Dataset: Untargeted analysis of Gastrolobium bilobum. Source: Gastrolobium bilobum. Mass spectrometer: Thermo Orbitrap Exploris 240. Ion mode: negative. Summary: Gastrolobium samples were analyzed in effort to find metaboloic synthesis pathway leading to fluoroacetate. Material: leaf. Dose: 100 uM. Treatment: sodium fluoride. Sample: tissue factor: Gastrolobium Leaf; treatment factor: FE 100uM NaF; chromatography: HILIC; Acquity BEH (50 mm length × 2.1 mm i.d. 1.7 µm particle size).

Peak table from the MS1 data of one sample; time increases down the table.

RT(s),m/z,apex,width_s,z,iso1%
79,68.996,9.1e4,1,-,-
79,287.090,7.9e4,2,-,-
80,242.015,3.4e5,3,-,-
80,189.077,2.2e5,2,-,-
80,297.119,2.1e5,2,-,-
80,224.909,1.1e5,2,-,-
80,248.925,2.6e5,3,-,-
80,351.057,8.0e4,3,-,-
80,205.994,7.9e4,2,-,-
80,427.161,6.4e4,1,-,-
80,252.920,5.2e4,1,-,-
80,250.922,2.3e5,3,-,-
80,269.053,1.1e5,2,-,-
80,256.041,5.2e4,1,-,-
80,208.062,5.9e4,2,-,-
80,311.135,6.8e4,2,-,-
80,226.012,5.8e4,3,-,-
80,447.151,3.8e5,1,1,26
80,437.122,1.4e5,1,-,-
80,187.889,6.4e4,8,-,-
80,366.980,5.6e4,2,-,-
80,464.141,4.2e5,1,1,24
80,255.037,3.2e5,2,-,-
80,288.925,8.8e4,2,-,-
80,308.957,6.1e4,2,-,-
80,486.946,6.0e4,1,-,-
80,153.030,5.5e4,2,-,-
81,337.960,1.8e5,2,-,-
81,303.918,9.0e4,2,-,-
81,492.869,7.4e4,2,-,-
81,515.138,5.2e4,2,-,-
81,325.042,2.3e5,2,-,-
81,364.982,1.2e5,2,-,-
81,204.086,6.1e4,7,-,-
81,329.937,5.8e4,2,-,-
81,402.984,4.2e5,2,1,17
81,276.899,1.7e5,2,-,-
81,341.015,1.3e5,1,-,-
81,392.956,9.1e4,2,-,-
81,321.904,8.4e4,5,-,-
81,470.972,6.7e4,2,-,-
81,91.000,3.7e5,4,-,-
81,286.928,2.9e5,2,-,-
81,250.951,1.3e5,2,-,-
81,313.947,1.0e5,2,-,-
81,315.016,2.6e5,2,-,-
81,152.023,2.5e5,2,-,-
81,442.887,1.3e5,2,-,-
81,364.944,1.2e5,2,-,-
81,279.954,1.1e5,2,-,-
81,315.833,9.3e4,5,-,-
81,108.020,9.2e4,2,-,-
81,265.851,9.2e4,2,-,-
81,187.003,8.5e4,2,-,-
81,318.938,6.4e4,2,-,-
81,548.915,5.5e4,1,-,-
81,294.961,9.2e4,2,-,-
81,215.019,8.5e4,2,-,-
81,341.085,9.4e4,1,-,-
81,497.168,8.4e4,1,-,-
81,317.830,6.8e4,4,-,-
81,295.960,6.4e4,2,-,-
81,299.919,5.9e4,3,-,-
81,300.952,5.8e4,2,-,-
81,354.915,5.7e4,1,-,-
81,240.871,5.6e4,4,-,-
81,287.068,5.5e4,2,-,-
82,248.080,2.7e5,2,-,-
82,278.896,1.2e5,2,-,-
82,338.967,1.1e5,1,-,-
82,150.018,1.1e5,3,-,-
82,271.921,1.1e5,5,-,-
82,239.042,8.8e4,1,-,-
82,323.900,5.8e4,4,-,-
82,261.025,2.1e5,2,-,-
82,188.888,6.0e4,5,-,-
82,219.846,5.3e4,6,-,-
82,239.902,1.4e5,3,-,-
82,309.070,8.7e4,1,-,-
82,162.893,6.7e4,11,-,-
82,184.890,5.2e4,1,-,-
82,271.005,1.8e5,2,-,-
82,212.881,1.2e5,1,-,-
82,232.939,1.1e5,1,-,-
82,267.035,9.9e4,1,-,-
82,222.910,8.8e4,1,-,-
82,248.582,8.5e4,2,-,-
82,186.934,8.5e4,1,-,-
82,249.929,6.9e4,2,-,-
82,89.015,6.5e4,2,-,-
82,145.931,5.4e4,3,-,-
82,349.867,1.2e5,6,-,-
82,88.012,1.1e5,2,-,-
82,274.950,6.4e4,1,-,-
82,465.153,5.6e4,1,-,-
82,215.937,5.5e4,1,-,-
82,475.182,3.9e5,1,1,20
82,210.041,1.5e5,2,-,-
82,275.880,1.2e5,4,-,-
82,225.897,9.6e4,5,-,-
